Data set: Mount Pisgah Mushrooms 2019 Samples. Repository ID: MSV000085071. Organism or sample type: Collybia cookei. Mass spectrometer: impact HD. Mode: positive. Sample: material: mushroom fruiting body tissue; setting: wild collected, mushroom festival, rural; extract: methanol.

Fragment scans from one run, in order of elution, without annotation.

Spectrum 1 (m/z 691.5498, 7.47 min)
| m/z | rel. int. |
|---|---|
| 95.057 | 4 |
| 181.101 | 7 |
| 321.228 | 12 |
| 335.247 | 8 |
| 337.265 | 13 |
| 351.247 | 6 |
| 597.479 | 9 |
| 605.372 | 4 |
| 615.503 | 6 |
| 631.489 | 6 |
| 688.525 | 28 |
| 689.522 | 32 |
| 689.596 | 5 |
| 691.548 | 100 |

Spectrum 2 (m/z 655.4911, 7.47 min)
| m/z | rel. int. |
|---|---|
| 303.221 | 5 |
| 317.201 | 3 |
| 319.212 | 14 |
| 320.213 | 3 |
| 333.230 | 5 |
| 335.245 | 6 |
| 341.198 | 2 |
| 343.213 | 7 |
| 357.230 | 6 |
| 373.226 | 5 |
| 375.245 | 4 |
| 594.509 | 3 |
| 653.474 | 9 |
| 655.492 | 100 |

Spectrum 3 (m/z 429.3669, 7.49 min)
| m/z | rel. int. |
|---|---|
| 137.072 | 8 |
| 149.073 | 12 |
| 151.053 | 6 |
| 163.090 | 19 |
| 165.069 | 100 |
| 166.072 | 10 |
| 167.048 | 15 |
| 175.091 | 5 |
| 177.071 | 13 |
| 191.087 | 14 |
| 205.103 | 19 |
| 219.120 | 8 |
| 247.155 | 4 |
| 429.364 | 14 |

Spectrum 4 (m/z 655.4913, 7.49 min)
| m/z | rel. int. |
|---|---|
| 303.220 | 4 |
| 319.213 | 15 |
| 321.233 | 2 |
| 333.228 | 5 |
| 334.234 | 2 |
| 335.247 | 4 |
| 337.263 | 3 |
| 343.216 | 3 |
| 357.233 | 3 |
| 373.227 | 4 |
| 375.244 | 2 |
| 594.505 | 2 |
| 653.479 | 4 |
| 655.491 | 100 |

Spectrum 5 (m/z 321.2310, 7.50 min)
| m/z | rel. int. |
|---|---|
| 95.057 | 5 |
| 109.037 | 12 |
| 109.074 | 3 |
| 123.054 | 37 |
| 124.058 | 6 |
| 135.059 | 8 |
| 149.074 | 5 |
| 179.122 | 100 |
| 180.125 | 7 |
| 265.165 | 39 |
| 266.172 | 5 |
| 303.219 | 5 |
| 319.211 | 5 |
| 321.233 | 29 |

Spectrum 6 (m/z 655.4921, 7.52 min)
| m/z | rel. int. |
|---|---|
| 303.219 | 10 |
| 319.214 | 25 |
| 320.216 | 6 |
| 321.230 | 4 |
| 333.229 | 15 |
| 334.233 | 4 |
| 335.247 | 15 |
| 337.266 | 4 |
| 343.213 | 11 |
| 357.230 | 10 |
| 373.227 | 5 |
| 375.242 | 9 |
| 653.478 | 7 |
| 655.491 | 100 |

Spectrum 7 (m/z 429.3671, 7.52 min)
| m/z | rel. int. |
|---|---|
| 109.073 | 4 |
| 135.055 | 4 |
| 149.073 | 12 |
| 163.089 | 15 |
| 165.069 | 100 |
| 166.073 | 9 |
| 175.091 | 6 |
| 177.070 | 13 |
| 177.105 | 6 |
| 191.087 | 20 |
| 205.104 | 15 |
| 219.120 | 8 |
| 233.139 | 4 |
| 429.367 | 14 |

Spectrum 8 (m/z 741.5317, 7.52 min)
| m/z | rel. int. |
|---|---|
| 261.207 | 2 |
| 303.219 | 3 |
| 341.199 | 3 |
| 373.225 | 2 |
| 405.253 | 4 |
| 406.261 | 2 |
| 597.480 | 2 |
| 656.501 | 3 |
| 657.499 | 5 |
| 709.504 | 7 |
| 710.510 | 3 |
| 711.516 | 2 |
| 738.486 | 2 |
| 741.530 | 100 |

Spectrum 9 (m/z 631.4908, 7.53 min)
| m/z | rel. int. |
|---|---|
| 223.046 | 4 |
| 303.219 | 5 |
| 311.242 | 4 |
| 313.262 | 7 |
| 319.215 | 9 |
| 320.213 | 4 |
| 337.261 | 4 |
| 355.062 | 6 |
| 375.239 | 4 |
| 564.493 | 4 |
| 628.419 | 7 |
| 628.504 | 4 |
| 629.477 | 52 |
| 631.489 | 100 |

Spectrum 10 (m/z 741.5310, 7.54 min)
| m/z | rel. int. |
|---|---|
| 337.264 | 1 |
| 341.199 | 6 |
| 342.204 | 2 |
| 373.226 | 2 |
| 405.254 | 7 |
| 406.259 | 1 |
| 461.281 | 3 |
| 640.498 | 1 |
| 657.502 | 2 |
| 677.473 | 1 |
| 709.504 | 7 |
| 710.509 | 3 |
| 711.512 | 2 |
| 741.530 | 100 |

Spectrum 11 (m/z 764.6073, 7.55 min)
| m/z | rel. int. |
|---|---|
| 132.078 | 7 |
| 301.204 | 16 |
| 302.208 | 4 |
| 303.223 | 3 |
| 337.263 | 6 |
| 375.241 | 3 |
| 491.371 | 7 |
| 655.494 | 100 |
| 656.498 | 45 |
| 657.504 | 12 |
| 761.563 | 4 |
| 762.582 | 4 |

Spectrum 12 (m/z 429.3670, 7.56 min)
| m/z | rel. int. |
|---|---|
| 105.041 | 10 |
| 139.050 | 7 |
| 149.073 | 13 |
| 163.092 | 17 |
| 165.069 | 100 |
| 166.072 | 10 |
| 177.070 | 16 |
| 191.090 | 11 |
| 201.110 | 8 |
| 205.104 | 11 |
| 219.120 | 14 |
| 233.134 | 9 |
| 427.297 | 10 |
| 429.366 | 20 |

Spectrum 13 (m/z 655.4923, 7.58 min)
| m/z | rel. int. |
|---|---|
| 179.124 | 2 |
| 282.262 | 2 |
| 287.222 | 2 |
| 303.218 | 4 |
| 319.213 | 11 |
| 320.218 | 3 |
| 333.223 | 2 |
| 335.245 | 3 |
| 337.265 | 3 |
| 343.214 | 3 |
| 375.244 | 7 |
| 376.245 | 2 |
| 653.487 | 3 |
| 655.492 | 100 |

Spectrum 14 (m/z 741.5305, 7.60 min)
| m/z | rel. int. |
|---|---|
| 119.059 | 5 |
| 337.263 | 3 |
| 341.198 | 16 |
| 342.204 | 4 |
| 373.228 | 6 |
| 405.256 | 16 |
| 406.259 | 4 |
| 461.280 | 7 |
| 462.284 | 3 |
| 597.484 | 3 |
| 709.502 | 5 |
| 710.509 | 3 |
| 739.505 | 3 |
| 741.529 | 100 |

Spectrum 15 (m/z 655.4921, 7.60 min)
| m/z | rel. int. |
|---|---|
| 303.219 | 4 |
| 311.190 | 2 |
| 317.200 | 2 |
| 319.215 | 15 |
| 320.218 | 3 |
| 321.230 | 4 |
| 335.243 | 4 |
| 337.261 | 5 |
| 357.238 | 3 |
| 373.224 | 2 |
| 375.242 | 11 |
| 376.249 | 4 |
| 653.499 | 4 |
| 655.492 | 100 |

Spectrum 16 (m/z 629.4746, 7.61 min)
| m/z | rel. int. |
|---|---|
| 89.033 | 2 |
| 281.279 | 3 |
| 282.263 | 3 |
| 310.304 | 3 |
| 313.263 | 4 |
| 317.198 | 15 |
| 318.201 | 5 |
| 327.325 | 2 |
| 365.106 | 2 |
| 373.228 | 8 |
| 565.569 | 2 |
| 627.381 | 2 |
| 627.527 | 5 |
| 629.475 | 100 |

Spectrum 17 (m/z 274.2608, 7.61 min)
| m/z | rel. int. |
|---|---|
| 70.030 | 5 |
| 88.046 | 8 |
| 89.050 | 3 |
| 105.042 | 5 |
| 106.059 | 8 |
| 212.220 | 7 |
| 230.127 | 3 |
| 233.116 | 8 |
| 254.235 | 9 |
| 256.247 | 18 |
| 274.261 | 100 |

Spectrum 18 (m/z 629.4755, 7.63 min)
| m/z | rel. int. |
|---|---|
| 109.072 | 2 |
| 237.096 | 3 |
| 282.265 | 3 |
| 310.298 | 3 |
| 313.261 | 2 |
| 317.197 | 14 |
| 318.203 | 5 |
| 343.215 | 2 |
| 355.064 | 2 |
| 365.096 | 3 |
| 373.230 | 6 |
| 374.227 | 3 |
| 627.497 | 5 |
| 629.477 | 100 |

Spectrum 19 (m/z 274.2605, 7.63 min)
| m/z | rel. int. |
|---|---|
| 70.032 | 5 |
| 88.046 | 16 |
| 91.025 | 5 |
| 100.046 | 4 |
| 102.062 | 5 |
| 106.058 | 5 |
| 116.045 | 4 |
| 179.067 | 6 |
| 191.069 | 4 |
| 217.087 | 6 |
| 233.118 | 4 |
| 254.231 | 5 |
| 256.249 | 15 |
| 274.260 | 100 |

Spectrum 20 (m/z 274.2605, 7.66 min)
| m/z | rel. int. |
|---|---|
| 88.045 | 9 |
| 105.042 | 4 |
| 106.060 | 6 |
| 117.043 | 7 |
| 175.096 | 4 |
| 191.067 | 8 |
| 203.063 | 4 |
| 230.128 | 3 |
| 254.233 | 13 |
| 256.248 | 21 |
| 258.147 | 5 |
| 274.261 | 100 |

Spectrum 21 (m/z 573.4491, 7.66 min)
| m/z | rel. int. |
|---|---|
| 123.017 | 4 |
| 179.051 | 3 |
| 181.058 | 4 |
| 255.108 | 4 |
| 276.253 | 7 |
| 282.270 | 3 |
| 317.200 | 11 |
| 318.200 | 6 |
| 343.214 | 5 |
| 365.092 | 5 |
| 570.488 | 8 |
| 571.389 | 5 |
| 571.449 | 7 |
| 573.447 | 100 |

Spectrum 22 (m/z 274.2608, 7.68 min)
| m/z | rel. int. |
|---|---|
| 70.034 | 8 |
| 88.046 | 15 |
| 100.046 | 4 |
| 102.063 | 4 |
| 105.047 | 5 |
| 106.059 | 6 |
| 155.068 | 6 |
| 204.075 | 4 |
| 218.089 | 4 |
| 230.233 | 6 |
| 233.114 | 6 |
| 254.232 | 5 |
| 256.250 | 15 |
| 274.260 | 100 |

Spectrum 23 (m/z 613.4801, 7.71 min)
| m/z | rel. int. |
|---|---|
| 122.073 | 3 |
| 281.281 | 2 |
| 282.264 | 5 |
| 299.292 | 3 |
| 310.299 | 5 |
| 321.231 | 5 |
| 322.236 | 4 |
| 333.228 | 18 |
| 334.235 | 3 |
| 513.356 | 2 |
| 610.437 | 3 |
| 611.317 | 2 |
| 611.489 | 4 |
| 613.479 | 100 |

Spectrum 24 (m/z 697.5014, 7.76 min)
| m/z | rel. int. |
|---|---|
| 329.199 | 17 |
| 330.200 | 5 |
| 337.261 | 4 |
| 361.226 | 14 |
| 409.226 | 5 |
| 411.245 | 3 |
| 417.255 | 6 |
| 418.263 | 3 |
| 597.487 | 3 |
| 665.477 | 3 |
| 679.496 | 4 |
| 680.500 | 3 |
| 695.476 | 11 |
| 697.503 | 100 |

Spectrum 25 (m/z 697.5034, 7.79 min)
| m/z | rel. int. |
|---|---|
| 209.170 | 5 |
| 329.197 | 15 |
| 330.201 | 5 |
| 361.228 | 12 |
| 409.227 | 14 |
| 417.254 | 6 |
| 576.505 | 5 |
| 578.515 | 6 |
| 597.491 | 7 |
| 665.479 | 5 |
| 679.486 | 16 |
| 680.498 | 6 |
| 695.484 | 18 |
| 697.503 | 100 |

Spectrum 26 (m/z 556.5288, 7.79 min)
| m/z | rel. int. |
|---|---|
| 95.055 | 6 |
| 252.254 | 28 |
| 253.257 | 4 |
| 256.248 | 11 |
| 264.254 | 100 |
| 265.258 | 22 |
| 282.266 | 36 |
| 283.268 | 10 |
| 300.278 | 23 |
| 301.284 | 4 |
| 318.288 | 8 |
| 518.487 | 7 |
| 538.518 | 32 |
| 539.520 | 9 |

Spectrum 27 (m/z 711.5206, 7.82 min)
| m/z | rel. int. |
|---|---|
| 343.213 | 5 |
| 357.232 | 5 |
| 377.260 | 4 |
| 377.312 | 4 |
| 433.301 | 9 |
| 495.266 | 4 |
| 551.332 | 6 |
| 607.389 | 5 |
| 611.461 | 5 |
| 679.492 | 18 |
| 680.498 | 12 |
| 681.504 | 5 |
| 709.446 | 3 |
| 711.520 | 100 |

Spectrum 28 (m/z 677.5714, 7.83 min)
| m/z | rel. int. |
|---|---|
| 137.036 | 1 |
| 151.124 | 2 |
| 153.067 | 1 |
| 167.120 | 1 |
| 195.119 | 4 |
| 321.233 | 1 |
| 495.264 | 2 |
| 551.327 | 2 |
| 611.461 | 2 |
| 674.529 | 3 |
| 674.598 | 2 |
| 675.410 | 2 |
| 675.535 | 6 |
| 677.569 | 100 |

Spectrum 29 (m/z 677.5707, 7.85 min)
| m/z | rel. int. |
|---|---|
| 122.127 | 1 |
| 251.114 | 1 |
| 329.144 | 1 |
| 495.270 | 1 |
| 551.331 | 2 |
| 607.394 | 1 |
| 612.476 | 1 |
| 615.568 | 1 |
| 663.459 | 1 |
| 674.484 | 1 |
| 674.544 | 1 |
| 675.321 | 1 |
| 675.545 | 3 |
| 677.571 | 100 |

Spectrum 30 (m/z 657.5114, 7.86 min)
| m/z | rel. int. |
|---|---|
| 95.057 | 10 |
| 179.122 | 24 |
| 191.160 | 19 |
| 209.173 | 24 |
| 227.183 | 12 |
| 275.224 | 12 |
| 303.221 | 100 |
| 304.223 | 28 |
| 305.237 | 14 |
| 321.232 | 9 |
| 337.266 | 16 |
| 377.262 | 13 |
| 655.538 | 13 |
| 657.515 | 80 |

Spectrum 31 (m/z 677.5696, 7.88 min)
| m/z | rel. int. |
|---|---|
| 195.078 | 4 |
| 209.058 | 5 |
| 221.100 | 4 |
| 291.142 | 6 |
| 349.198 | 4 |
| 408.211 | 4 |
| 483.469 | 4 |
| 551.327 | 4 |
| 674.505 | 7 |
| 674.565 | 5 |
| 675.415 | 7 |
| 675.480 | 9 |
| 675.533 | 30 |
| 677.569 | 100 |

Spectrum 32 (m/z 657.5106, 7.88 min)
| m/z | rel. int. |
|---|---|
| 95.055 | 6 |
| 179.123 | 21 |
| 205.142 | 7 |
| 275.223 | 8 |
| 303.221 | 80 |
| 304.223 | 17 |
| 305.231 | 17 |
| 321.232 | 8 |
| 337.267 | 21 |
| 377.264 | 9 |
| 654.534 | 7 |
| 655.517 | 18 |
| 655.578 | 10 |
| 657.515 | 100 |

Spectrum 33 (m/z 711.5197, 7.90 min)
| m/z | rel. int. |
|---|---|
| 337.265 | 5 |
| 343.214 | 24 |
| 344.217 | 5 |
| 357.231 | 14 |
| 358.236 | 3 |
| 375.245 | 6 |
| 377.258 | 15 |
| 378.264 | 4 |
| 431.270 | 3 |
| 551.330 | 3 |
| 679.492 | 19 |
| 680.495 | 8 |
| 681.504 | 3 |
| 711.519 | 100 |

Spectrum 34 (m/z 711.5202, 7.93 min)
| m/z | rel. int. |
|---|---|
| 335.247 | 12 |
| 357.230 | 54 |
| 358.235 | 10 |
| 377.259 | 63 |
| 378.264 | 13 |
| 433.305 | 8 |
| 495.268 | 14 |
| 551.326 | 10 |
| 607.391 | 15 |
| 611.461 | 8 |
| 663.463 | 9 |
| 690.642 | 15 |
| 691.648 | 8 |
| 711.519 | 100 |

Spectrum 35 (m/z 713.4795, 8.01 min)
| m/z | rel. int. |
|---|---|
| 120.941 | 4 |
| 140.992 | 7 |
| 325.210 | 5 |
| 335.256 | 7 |
| 357.230 | 16 |
| 377.258 | 9 |
| 411.244 | 15 |
| 443.238 | 12 |
| 685.446 | 26 |
| 686.456 | 16 |
| 695.462 | 13 |
| 711.452 | 5 |
| 711.521 | 20 |
| 713.475 | 100 |

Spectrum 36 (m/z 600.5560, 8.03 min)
| m/z | rel. int. |
|---|---|
| 95.057 | 12 |
| 252.253 | 9 |
| 264.255 | 50 |
| 265.237 | 20 |
| 282.267 | 100 |
| 283.269 | 23 |
| 300.279 | 57 |
| 301.280 | 13 |
| 318.290 | 9 |
| 564.534 | 20 |
| 565.539 | 8 |
| 582.542 | 78 |
| 583.547 | 33 |
| 600.549 | 12 |

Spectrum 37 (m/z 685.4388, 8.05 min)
| m/z | rel. int. |
|---|---|
| 147.097 | 5 |
| 195.079 | 5 |
| 259.075 | 4 |
| 622.537 | 28 |
| 623.547 | 10 |
| 624.551 | 6 |
| 625.484 | 6 |
| 625.528 | 4 |
| 683.390 | 6 |
| 683.468 | 10 |
| 683.520 | 13 |
| 683.550 | 13 |
| 683.630 | 12 |
| 685.437 | 100 |

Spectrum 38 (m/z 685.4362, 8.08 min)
| m/z | rel. int. |
|---|---|
| 104.081 | 4 |
| 132.076 | 4 |
| 176.046 | 4 |
| 365.098 | 5 |
| 589.470 | 4 |
| 622.028 | 5 |
| 622.546 | 8 |
| 682.452 | 5 |
| 682.519 | 5 |
| 683.459 | 5 |
| 683.517 | 6 |
| 683.566 | 6 |
| 683.634 | 13 |
| 685.435 | 100 |

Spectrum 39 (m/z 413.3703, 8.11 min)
| m/z | rel. int. |
|---|---|
| 97.037 | 56 |
| 98.040 | 21 |
| 107.056 | 8 |
| 109.037 | 100 |
| 110.040 | 10 |
| 119.059 | 10 |
| 123.055 | 29 |
| 163.092 | 15 |
| 173.111 | 8 |
| 201.145 | 10 |
| 209.060 | 10 |
| 213.144 | 9 |
| 395.361 | 20 |
| 413.370 | 75 |

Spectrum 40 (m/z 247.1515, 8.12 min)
| m/z | rel. int. |
|---|---|
| 107.033 | 8 |
| 124.061 | 100 |
| 148.064 | 20 |
| 149.071 | 6 |
| 165.092 | 11 |
| 177.091 | 5 |
| 245.190 | 7 |

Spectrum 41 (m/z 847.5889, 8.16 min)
| m/z | rel. int. |
|---|---|
| 184.963 | 2 |
| 185.060 | 2 |
| 195.083 | 3 |
| 209.060 | 3 |
| 447.213 | 2 |
| 640.494 | 2 |
| 679.482 | 2 |
| 844.643 | 2 |
| 844.690 | 3 |
| 845.381 | 3 |
| 845.497 | 3 |
| 845.585 | 4 |
| 845.654 | 5 |
| 847.589 | 100 |

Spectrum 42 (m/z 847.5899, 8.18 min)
| m/z | rel. int. |
|---|---|
| 162.029 | 2 |
| 172.112 | 2 |
| 176.044 | 5 |
| 184.960 | 4 |
| 215.162 | 3 |
| 325.203 | 2 |
| 613.472 | 4 |
| 639.500 | 8 |
| 640.498 | 3 |
| 843.689 | 3 |
| 844.655 | 3 |
| 845.573 | 12 |
| 845.714 | 3 |
| 847.590 | 100 |

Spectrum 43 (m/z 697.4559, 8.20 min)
| m/z | rel. int. |
|---|---|
| 80.917 | 25 |
| 82.914 | 11 |
| 211.077 | 7 |
| 237.095 | 6 |
| 575.509 | 13 |
| 591.457 | 8 |
| 597.483 | 13 |
| 639.494 | 100 |
| 640.504 | 47 |
| 641.502 | 12 |
| 679.489 | 9 |
| 695.375 | 7 |
| 695.459 | 6 |
| 695.514 | 8 |

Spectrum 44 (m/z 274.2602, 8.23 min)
| m/z | rel. int. |
|---|---|
| 70.033 | 5 |
| 86.031 | 3 |
| 88.046 | 13 |
| 100.047 | 4 |
| 102.062 | 4 |
| 105.042 | 5 |
| 191.067 | 3 |
| 218.092 | 3 |
| 230.133 | 3 |
| 230.232 | 3 |
| 254.234 | 4 |
| 256.247 | 19 |
| 272.189 | 3 |
| 274.260 | 100 |

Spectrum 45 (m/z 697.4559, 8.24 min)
| m/z | rel. int. |
|---|---|
| 80.917 | 31 |
| 82.916 | 8 |
| 119.059 | 5 |
| 120.942 | 9 |
| 325.147 | 4 |
| 381.186 | 6 |
| 575.504 | 6 |
| 576.506 | 6 |
| 597.476 | 8 |
| 639.496 | 100 |
| 640.498 | 51 |
| 641.492 | 11 |
| 680.499 | 6 |
| 695.560 | 4 |

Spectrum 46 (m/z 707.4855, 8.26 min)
| m/z | rel. int. |
|---|---|
| 551.323 | 3 |
| 639.497 | 100 |
| 640.499 | 52 |
| 641.505 | 10 |

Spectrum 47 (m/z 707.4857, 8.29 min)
| m/z | rel. int. |
|---|---|
| 90.025 | 3 |
| 551.322 | 3 |
| 639.498 | 100 |
| 640.499 | 47 |
| 641.501 | 12 |
| 705.599 | 4 |

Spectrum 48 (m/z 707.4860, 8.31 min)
| m/z | rel. int. |
|---|---|
| 337.262 | 4 |
| 495.261 | 4 |
| 551.327 | 6 |
| 607.389 | 8 |
| 639.497 | 100 |
| 640.501 | 53 |
| 641.502 | 9 |
| 663.461 | 4 |
| 705.603 | 13 |

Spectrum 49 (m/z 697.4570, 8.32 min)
| m/z | rel. int. |
|---|---|
| 80.917 | 22 |
| 82.914 | 9 |
| 120.939 | 5 |
| 133.062 | 4 |
| 172.116 | 3 |
| 319.211 | 5 |
| 575.507 | 7 |
| 597.494 | 9 |
| 639.496 | 100 |
| 640.498 | 60 |
| 641.508 | 15 |
| 641.582 | 4 |
| 695.461 | 9 |
| 695.555 | 3 |

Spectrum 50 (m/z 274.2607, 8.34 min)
| m/z | rel. int. |
|---|---|
| 70.035 | 3 |
| 88.046 | 6 |
| 100.045 | 4 |
| 105.043 | 5 |
| 106.059 | 10 |
| 149.050 | 3 |
| 230.120 | 3 |
| 230.233 | 9 |
| 233.121 | 3 |
| 254.235 | 6 |
| 256.249 | 15 |
| 257.250 | 5 |
| 272.243 | 3 |
| 274.260 | 100 |

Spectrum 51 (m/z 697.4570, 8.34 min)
| m/z | rel. int. |
|---|---|
| 80.917 | 32 |
| 82.914 | 8 |
| 181.061 | 3 |
| 319.204 | 4 |
| 333.234 | 4 |
| 337.283 | 5 |
| 597.482 | 9 |
| 598.479 | 4 |
| 639.497 | 100 |
| 640.499 | 35 |
| 641.502 | 15 |
| 695.397 | 4 |
| 695.469 | 8 |
| 695.636 | 9 |

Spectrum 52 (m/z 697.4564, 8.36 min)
| m/z | rel. int. |
|---|---|
| 80.917 | 28 |
| 82.915 | 8 |
| 120.941 | 4 |
| 133.062 | 5 |
| 249.138 | 3 |
| 319.217 | 4 |
| 597.487 | 8 |
| 598.497 | 4 |
| 639.499 | 100 |
| 640.498 | 43 |
| 641.504 | 10 |
| 679.497 | 3 |
| 695.461 | 6 |
| 695.623 | 4 |

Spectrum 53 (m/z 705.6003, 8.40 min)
| m/z | rel. int. |
|---|---|
| 439.195 | 17 |
| 495.260 | 65 |
| 496.268 | 20 |
| 551.325 | 100 |
| 552.330 | 27 |
| 607.390 | 93 |
| 608.391 | 33 |
| 639.496 | 31 |
| 640.503 | 14 |
| 663.452 | 74 |
| 664.456 | 20 |
| 703.467 | 9 |
| 703.576 | 13 |
| 705.600 | 98 |

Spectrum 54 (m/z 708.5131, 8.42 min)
| m/z | rel. int. |
|---|---|
| 439.200 | 11 |
| 495.262 | 70 |
| 496.265 | 23 |
| 551.327 | 100 |
| 552.332 | 36 |
| 607.390 | 94 |
| 608.392 | 41 |
| 609.396 | 10 |
| 639.493 | 9 |
| 663.453 | 86 |
| 664.458 | 44 |
| 665.457 | 9 |
| 705.600 | 6 |
| 706.603 | 5 |

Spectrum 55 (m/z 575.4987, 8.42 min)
| m/z | rel. int. |
|---|---|
| 105.046 | 6 |
| 133.058 | 6 |
| 175.008 | 7 |
| 181.059 | 6 |
| 237.104 | 6 |
| 255.103 | 7 |
| 333.155 | 6 |
| 511.402 | 8 |
| 572.393 | 6 |
| 572.476 | 6 |
| 573.371 | 9 |
| 573.413 | 16 |
| 573.487 | 17 |
| 575.496 | 100 |

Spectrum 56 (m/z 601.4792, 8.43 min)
| m/z | rel. int. |
|---|---|
| 122.069 | 4 |
| 184.960 | 7 |
| 197.058 | 10 |
| 365.101 | 5 |
| 599.532 | 11 |
| 601.479 | 100 |

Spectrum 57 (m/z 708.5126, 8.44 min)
| m/z | rel. int. |
|---|---|
| 439.199 | 13 |
| 440.201 | 4 |
| 495.262 | 82 |
| 496.265 | 23 |
| 497.270 | 6 |
| 551.325 | 100 |
| 552.329 | 35 |
| 553.334 | 8 |
| 607.389 | 99 |
| 608.394 | 49 |
| 609.395 | 11 |
| 663.454 | 91 |
| 664.458 | 44 |
| 665.463 | 11 |

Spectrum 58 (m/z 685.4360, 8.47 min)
| m/z | rel. int. |
|---|---|
| 685.436 | 100 |

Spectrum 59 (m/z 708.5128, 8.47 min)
| m/z | rel. int. |
|---|---|
| 439.198 | 14 |
| 495.263 | 85 |
| 496.265 | 30 |
| 497.269 | 6 |
| 551.326 | 100 |
| 552.328 | 39 |
| 553.332 | 8 |
| 607.391 | 97 |
| 608.394 | 50 |
| 609.396 | 9 |
| 663.454 | 81 |
| 664.457 | 42 |
| 665.461 | 10 |
| 708.511 | 4 |

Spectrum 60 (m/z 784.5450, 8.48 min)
| m/z | rel. int. |
|---|---|
| 105.042 | 76 |
| 106.045 | 11 |
| 122.070 | 100 |
| 123.068 | 12 |
| 124.061 | 83 |
| 184.053 | 9 |
| 495.262 | 30 |
| 496.265 | 9 |
| 551.324 | 46 |
| 552.330 | 19 |
| 607.390 | 46 |
| 608.393 | 29 |
| 663.455 | 41 |
| 664.460 | 27 |
